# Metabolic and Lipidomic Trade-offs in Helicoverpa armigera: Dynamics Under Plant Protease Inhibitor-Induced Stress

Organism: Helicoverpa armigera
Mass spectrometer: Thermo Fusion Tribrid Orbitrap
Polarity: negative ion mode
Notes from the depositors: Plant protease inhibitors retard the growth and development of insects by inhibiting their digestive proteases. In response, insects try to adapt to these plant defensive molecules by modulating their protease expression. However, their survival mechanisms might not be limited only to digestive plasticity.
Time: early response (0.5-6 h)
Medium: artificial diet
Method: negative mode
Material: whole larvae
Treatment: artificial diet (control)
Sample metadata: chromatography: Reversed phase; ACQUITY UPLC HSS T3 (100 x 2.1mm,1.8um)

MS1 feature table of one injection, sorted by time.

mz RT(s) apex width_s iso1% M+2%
429.1947 336 5.9e4 12 27 -
786.8428 336 3.5e4 50 - -
418.8301 336 3.0e4 112 - -
253.2171 336 2.8e4 12 - -
740.8462 336 2.6e4 43 - -
860.8470 336 2.5e4 30 - -
708.8267 336 2.1e4 100 - -
734.8289 336 1.8e4 103 - -
566.9026 336 1.7e4 116 - -
667.5323 336 1.4e4 18 - -
808.8336 336 1.2e4 59 - -
583.4942 336 9.7e3 7 - -
928.8343 336 8.8e3 30 - -
656.8120 336 8.5e3 48 - -
724.8723 338 8.0e4 32 17 -
718.8553 338 5.5e4 96 15 -
792.8597 338 4.6e4 34 15 -
672.8588 338 3.3e4 102 - -
260.8735 338 3.1e4 226 - -
495.3148 338 2.7e4 23 - -
782.8310 338 2.5e4 63 - -
854.8301 338 2.0e4 32 - -
512.3591 338 2.0e4 16 - -
622.7924 338 1.8e4 82 - -
704.8152 338 1.5e4 59 - -
594.8644 338 1.0e4 110 - -
353.3059 338 1.0e4 27 - -
714.8435 339 4.1e4 88 - -
876.5605 339 1.1e4 52 60 -
295.1824 339 9.7e3 27 - -
922.8172 339 8.5e3 39 - -
587.2992 341 2.6e4 18 32 -
500.2078 341 2.6e4 12 - -
460.3044 341 1.4e4 16 - -
568.1951 341 1.2e4 18 - -
665.3161 341 1.2e4 11 - -
299.0985 341 1.1e4 56 - -
490.1788 341 1.1e4 12 - -
860.5658 341 9.0e3 30 - -
649.3333 343 7.4e4 14 37 -
717.3208 343 5.0e4 12 38 -
853.2955 343 3.7e4 12 50 -
785.3081 343 3.7e4 14 53 -
921.2830 343 2.0e4 16 48 -
989.2701 343 1.6e4 12 - -
571.3172 343 1.2e4 12 - -
639.3043 343 1.1e4 9 - -
1057.2572 343 1.1e4 11 - -
600.8530 343 1.0e4 168 - -
351.2538 343 9.5e3 23 - -
707.2918 343 9.3e3 9 - -
847.2788 343 9.2e3 11 - -
379.9214 345 1.4e4 178 - -
625.4688 345 1.3e4 34 - -
428.9612 345 1.0e4 110 - -
455.2109 347 2.7e4 23 22 -
711.4067 347 1.4e4 37 - -
454.2026 348 2.3e4 16 - -
254.9167 348 1.9e4 60 - -
715.3700 348 1.5e4 12 - -
310.1738 348 1.1e4 39 - -
235.9258 348 9.6e3 215 - -
468.8963 350 7.2e4 164 - -
242.9433 350 5.9e4 174 - -
523.3637 350 5.5e4 16 26 -
721.5374 350 4.3e4 33 54 13
609.5096 350 3.7e4 12 - -
609.4739 350 3.5e4 37 43 -
285.2433 350 3.5e4 16 - -
322.9134 350 3.2e4 138 - -
587.4315 350 2.7e4 43 - -
458.8883 350 2.7e4 70 - -
430.9279 350 2.0e4 206 - -
485.2577 350 1.9e4 12 - -
697.4450 350 1.8e4 21 56 -
687.1574 350 1.7e4 18 - -
412.2888 350 1.5e4 16 - -
328.9033 350 1.3e4 28 - -
749.1280 350 1.2e4 20 - -
481.3531 350 1.2e4 27 - -
779.3936 350 1.0e4 36 - -
384.8840 350 9.6e3 44 - -
530.9336 350 9.5e3 60 - -
720.5251 350 9.4e3 36 - -
398.8862 350 9.3e3 123 - -
394.3232 350 8.8e3 14 - -
915.3702 350 8.4e3 28 - -
536.8838 352 5.9e4 210 - -
398.1318 352 5.7e4 11 - -
265.1478 352 5.4e4 16 17 -
473.2823 352 5.2e4 37 34 -
457.1126 352 5.1e4 12 21 42
347.2201 352 4.9e4 16 18 -
400.9089 352 4.8e4 89 - -
466.1661 352 3.7e4 12 27 -
350.8427 352 3.4e4 82 - -
707.4742 352 3.4e4 21 50 -
454.1132 352 3.2e4 12 - -
390.9009 352 3.2e4 69 - -
455.1121 352 3.1e4 12 - -
451.1142 352 2.9e4 12 - -
325.1840 352 2.7e4 18 - -
543.2995 352 2.4e4 14 29 -
311.1685 352 2.4e4 18 - -
456.1135 352 2.3e4 11 - -
509.3304 352 2.1e4 11 - -
329.1523 352 2.1e4 11 - -
526.8757 352 2.0e4 85 - -
400.1289 352 1.9e4 9 - -
328.1683 352 1.8e4 16 - -
299.9188 352 1.8e4 14 - -
507.3148 352 1.5e4 14 - -
606.1357 352 1.4e4 16 51 -
695.5215 352 1.3e4 32 - -
518.9150 352 1.3e4 82 - -
711.5063 352 1.3e4 21 - -
534.1536 352 1.2e4 18 - -
457.3168 352 1.2e4 20 - -
311.2015 352 1.2e4 41 - -
823.1322 352 1.2e4 35 - -
297.1527 352 1.1e4 12 - -
786.4924 352 1.0e4 44 - -
264.9342 352 1.0e4 184 - -
496.9726 352 9.8e3 41 - -
415.2075 352 9.3e3 20 - -
921.3921 352 8.7e3 27 - -
325.2381 354 5.8e4 20 24 -
607.4587 354 5.0e4 94 - -
642.3955 354 4.5e4 14 55 -
236.1052 354 3.3e4 36 - -
332.9216 354 2.7e4 85 - -
254.9262 354 2.5e4 60 - -
643.4190 354 2.4e4 44 49 -
627.4239 354 2.1e4 47 45 -
339.1999 354 2.1e4 25 - -
483.1948 354 1.9e4 18 - -
396.8905 354 1.9e4 189 - -
328.8608 354 1.8e4 87 - -
526.8661 354 1.7e4 53 - -
551.1823 354 1.4e4 28 - -
507.8753 354 1.4e4 177 - -
414.1268 354 1.2e4 11 - -
755.1450 354 1.1e4 16 - -
817.1156 354 1.1e4 16 - -
422.1612 354 1.1e4 16 - -
763.3988 354 8.7e3 35 - -
485.0684 356 7.8e4 12 16 10
603.1137 356 5.6e4 14 32 16
338.1970 356 5.3e4 49 - -
395.1527 356 4.8e4 23 17 -
309.1704 356 4.7e4 43 - -
377.1636 356 4.1e4 16 26 -
557.1080 356 4.0e4 14 24 -
405.1609 356 3.8e4 21 22 -
513.0634 356 3.5e4 11 - -
535.3554 356 3.5e4 12 37 30
377.2726 356 3.1e4 21 - -
559.4729 356 2.9e4 12 48 -
486.8176 356 2.8e4 183 - -
458.8789 356 2.2e4 63 - -
554.8049 356 2.2e4 165 - -
390.8917 356 2.0e4 41 - -
545.3846 356 1.8e4 11 33 -
294.9533 356 1.5e4 187 - -
619.1700 356 1.3e4 27 - -
438.2074 356 1.3e4 27 - -
885.1029 356 9.0e3 20 - -
532.9307 356 8.8e3 60 - -
613.3147 357 5.5e4 14 41 27
447.1454 357 2.1e4 14 - -
640.3336 357 1.9e4 14 38 -
322.9041 357 1.9e4 70 - -
691.3308 357 1.8e4 16 - -
282.8554 357 1.8e4 153 - -
454.9266 357 1.6e4 175 - -
695.4117 357 1.3e4 47 - -
736.2643 357 1.2e4 11 - -
581.4549 357 1.2e4 14 - -
588.4350 357 1.0e4 44 - -
361.1629 359 4.3e4 25 23 -
354.3011 359 3.1e4 12 - -
532.3018 359 2.9e4 16 32 -
600.2895 359 2.1e4 12 33 -
705.4580 359 1.6e4 30 48 -
699.4608 359 1.5e4 21 46 -
668.2769 359 1.5e4 11 - -
489.3041 359 1.4e4 20 - -
695.4300 359 1.1e4 25 - -
515.3745 359 1.1e4 7 - -
788.5086 359 1.1e4 136 - -
790.5251 359 1.0e4 30 - -
257.0516 359 9.5e3 41 - -
269.1393 359 9.3e3 49 - -
509.3404 359 9.1e3 21 - -
722.4484 361 9.4e3 9 - -
388.1174 361 8.5e3 37 - -
699.4951 363 8.6e3 19 - -
615.3899 364 4.6e4 18 46 -
534.3173 364 1.4e4 12 - -
511.3458 364 1.3e4 14 - -
